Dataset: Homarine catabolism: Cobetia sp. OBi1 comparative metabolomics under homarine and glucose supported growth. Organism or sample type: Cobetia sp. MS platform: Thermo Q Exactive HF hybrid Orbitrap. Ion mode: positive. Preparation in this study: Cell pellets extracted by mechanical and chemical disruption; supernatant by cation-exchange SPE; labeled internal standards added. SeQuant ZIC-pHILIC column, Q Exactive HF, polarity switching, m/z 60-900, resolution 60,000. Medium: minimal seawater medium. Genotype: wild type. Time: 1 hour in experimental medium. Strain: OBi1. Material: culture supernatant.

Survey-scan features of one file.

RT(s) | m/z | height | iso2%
173 | 211.108 | 2.5e4 | -
173 | 397.974 | 2.2e4 | -
173 | 153.066 | 2.2e4 | -
173 | 168.123 | 2.1e4 | -
174 | 141.984 | 2.3e4 | -
174 | 148.040 | 1.8e4 | -
175 | 437.346 | 1.9e4 | -
176 | 126.078 | 5.7e4 | -
176 | 111.081 | 2.4e4 | -
176 | 117.066 | 2.4e4 | -
176 | 116.127 | 2.3e4 | -
176 | 100.088 | 2.2e4 | -
176 | 187.127 | 2.2e4 | -
176 | 169.098 | 2.1e4 | -
176 | 164.107 | 2.0e4 | -
177 | 112.062 | 1.0e5 | -
177 | 93.045 | 4.4e4 | -
177 | 332.186 | 2.4e4 | -
177 | 97.051 | 2.2e4 | -
177 | 94.053 | 1.8e4 | -
177 | 69.046 | 1.5e5 | -
177 | 105.045 | 7.5e4 | -
177 | 120.056 | 5.6e4 | -
177 | 84.056 | 5.2e4 | -
177 | 279.125 | 4.8e4 | -
177 | 70.041 | 2.3e4 | -
177 | 89.060 | 2.1e4 | -
177 | 115.051 | 2.0e4 | -
177 | 120.081 | 2.0e4 | -
177 | 85.052 | 1.7e4 | -
178 | 420.215 | 2.7e4 | -
178 | 261.121 | 2.4e4 | -
178 | 365.317 | 2.3e4 | -
178 | 132.056 | 1.6e4 | -
179 | 131.076 | 6.5e4 | -
179 | 257.153 | 3.3e4 | -
179 | 162.103 | 2.2e4 | -
179 | 136.062 | 1.6e4 | -
180 | 84.058 | 3.5e4 | -
180 | 236.074 | 2.3e4 | -
180 | 316.285 | 2.1e4 | -
180 | 244.118 | 1.9e4 | -
180 | 500.190 | 1.8e4 | -
180 | 135.067 | 1.6e4 | -
181 | 272.970 | 1.1e5 | -
181 | 131.090 | 3.8e4 | -
181 | 243.171 | 3.0e4 | -
181 | 134.097 | 2.3e4 | -
181 | 203.140 | 2.3e4 | -
181 | 183.102 | 2.1e4 | -
181 | 194.129 | 1.8e4 | -
182 | 369.135 | 9.2e4 | -
182 | 95.019 | 4.0e4 | -
182 | 113.046 | 2.5e4 | -
182 | 220.170 | 2.5e4 | -
182 | 168.066 | 2.1e4 | -
182 | 197.129 | 2.0e4 | -
183 | 180.982 | 2.8e4 | -
183 | 175.040 | 2.4e4 | -
183 | 216.124 | 2.2e4 | -
183 | 108.045 | 2.2e4 | -
183 | 75.094 | 1.9e4 | -
183 | 107.086 | 1.8e4 | -
183 | 324.218 | 1.7e4 | -
184 | 176.002 | 2.7e4 | -
184 | 111.081 | 2.2e4 | -
184 | 399.395 | 2.0e4 | -
184 | 73.066 | 2.0e4 | -
184 | 721.508 | 1.9e4 | -
184 | 406.042 | 1.8e4 | -
184 | 149.060 | 1.7e4 | -
185 | 123.041 | 2.8e4 | -
185 | 213.160 | 2.5e4 | -
185 | 153.091 | 2.4e4 | -
185 | 154.123 | 2.2e4 | -
185 | 100.040 | 2.2e4 | -
185 | 536.167 | 2.1e4 | -
185 | 216.067 | 1.8e4 | -
186 | 384.404 | 2.5e4 | -
186 | 175.098 | 2.3e4 | -
186 | 77.039 | 2.2e4 | -
186 | 384.979 | 2.1e4 | -
186 | 461.274 | 2.0e4 | -
186 | 140.011 | 2.0e4 | -
186 | 157.098 | 1.9e4 | -
187 | 216.096 | 2.7e4 | -
187 | 236.074 | 2.3e4 | -
188 | 156.066 | 2.7e4 | -
188 | 121.029 | 2.6e4 | -
188 | 127.123 | 2.4e4 | -
189 | 398.041 | 2.2e4 | -
189 | 344.299 | 1.8e4 | -
189 | 168.102 | 1.7e4 | -
189 | 68.050 | 2.8e4 | -
190 | 107.061 | 6.2e4 | -
190 | 310.045 | 4.3e4 | -
190 | 213.065 | 2.4e4 | -
190 | 179.064 | 2.3e4 | -
191 | 164.137 | 3.3e4 | -
191 | 88.022 | 1.9e4 | -
